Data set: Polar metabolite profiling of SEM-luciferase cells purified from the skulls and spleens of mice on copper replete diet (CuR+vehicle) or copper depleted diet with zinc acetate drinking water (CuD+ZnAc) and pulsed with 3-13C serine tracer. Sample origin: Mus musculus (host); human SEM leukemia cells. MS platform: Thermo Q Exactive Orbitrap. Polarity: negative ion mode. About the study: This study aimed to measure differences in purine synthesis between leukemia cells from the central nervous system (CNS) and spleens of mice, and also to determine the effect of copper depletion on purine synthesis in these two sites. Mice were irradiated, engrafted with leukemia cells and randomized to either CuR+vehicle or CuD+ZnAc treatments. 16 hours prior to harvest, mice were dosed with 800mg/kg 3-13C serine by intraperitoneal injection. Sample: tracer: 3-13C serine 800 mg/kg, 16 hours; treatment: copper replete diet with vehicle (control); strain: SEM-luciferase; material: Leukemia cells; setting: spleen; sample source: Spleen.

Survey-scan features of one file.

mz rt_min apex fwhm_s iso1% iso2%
430.113 7.87 4.6e5 13 - -
193.008 7.87 4.3e5 13 - -
920.258 7.87 3.5e5 8 - -
123.999 7.88 2.4e6 25 17 -
402.015 7.88 1.7e6 13 31 -
226.049 7.88 1.2e6 14 - -
125.018 7.88 1.1e6 15 - -
316.118 7.88 7.2e5 10 - -
178.992 7.88 5.6e5 15 - -
386.124 7.88 5.4e5 10 - -
433.029 7.88 4.6e5 15 - -
447.140 7.88 4.6e5 8 - -
313.062 7.88 4.2e5 15 - -
438.095 7.88 4.2e5 8 - -
449.128 7.88 4.1e5 15 - -
151.004 7.90 1.2e6 13 - -
137.007 7.90 1.1e6 13 - -
320.966 7.90 1.1e6 15 - -
302.102 7.90 7.6e5 15 - -
116.036 7.90 5.5e5 15 - -
512.993 7.90 5.5e5 6 - -
352.955 7.90 4.4e5 9 - -
192.989 7.90 4.4e5 8 - -
92.048 7.90 4.1e5 16 - -
141.981 7.90 4.0e5 8 - -
395.065 7.90 3.7e5 8 - -
335.953 7.90 3.5e5 8 - -
159.030 7.90 3.4e5 16 - -
277.975 7.90 2.8e5 6 - -
291.970 7.92 2.1e6 10 - -
281.471 7.92 1.8e6 14 23 -
138.015 7.92 1.6e6 11 - -
663.154 7.92 1.2e6 14 26 -
430.010 7.92 7.9e5 10 - -
135.033 7.92 7.1e5 23 - -
274.972 7.92 5.5e5 14 - -
254.079 7.92 5.2e5 16 - -
250.029 7.92 3.0e5 8 - -
432.026 7.94 3.1e6 11 - -
165.002 7.94 1.4e6 11 - -
138.986 7.94 1.4e6 25 - -
258.986 7.94 1.2e6 15 - -
331.556 7.94 8.6e5 11 - -
127.999 7.94 8.4e5 33 - -
135.945 7.94 8.3e5 17 - -
565.947 7.94 7.1e5 16 - -
234.981 7.94 6.3e5 17 - -
363.056 7.94 5.3e5 13 - -
181.992 7.94 4.9e5 6 - -
495.081 7.94 4.8e5 13 - -
295.886 7.94 4.6e5 15 - -
449.076 7.94 4.2e5 13 - -
112.052 7.94 3.8e5 15 - -
135.045 7.94 3.2e5 10 - -
275.093 7.94 3.0e5 9 - -
128.010 7.94 2.5e5 14 - -
121.012 7.96 1.7e6 10 - -
152.989 7.96 1.6e6 37 - -
335.063 7.96 1.2e6 13 - -
448.020 7.96 8.0e5 10 - -
340.205 7.96 6.0e5 21 - -
199.991 7.96 3.7e5 11 - -
297.883 7.96 3.4e5 14 - -
304.464 7.96 3.2e5 5 - -
285.026 7.96 2.7e5 8 - -
143.108 7.96 2.4e5 6 - -
435.079 7.98 3.1e6 15 18 -
304.062 7.98 2.3e6 25 - -
383.987 7.98 2.1e6 16 - -
603.161 7.98 2.1e6 10 25 -
303.466 7.98 1.9e6 21 - -
404.015 7.98 1.3e6 7 - -
110.991 7.98 1.1e6 21 - -
121.030 7.98 8.5e5 16 - -
136.041 7.98 7.9e5 13 - -
331.093 7.98 7.7e5 10 - -
122.991 7.98 7.3e5 18 - -
229.959 7.98 7.2e5 16 - -
374.115 7.98 6.5e5 13 - -
184.992 7.98 5.6e5 10 - -
364.992 7.98 5.4e5 18 - -
100.041 7.98 5.1e5 14 - -
779.195 7.98 4.8e5 6 - -
506.097 7.98 4.7e5 15 - -
183.013 7.98 4.2e5 15 - -
419.065 7.98 4.1e5 13 - -
279.073 7.98 4.0e5 10 - -
153.020 7.98 4.0e5 16 - -
453.090 7.98 3.9e5 9 - -
123.009 7.98 3.7e5 18 - -
130.999 7.98 3.6e5 10 - -
100.986 7.98 3.4e5 13 - -
227.202 7.98 3.3e5 7 - -
130.088 7.98 3.3e5 6 - -
223.046 7.98 2.4e5 9 - -
678.140 8.00 3.3e6 8 31 11
538.084 8.00 2.1e6 8 19 -
232.984 8.00 1.8e6 17 - -
166.055 8.00 9.9e5 17 - -
331.052 8.00 9.6e5 19 - -
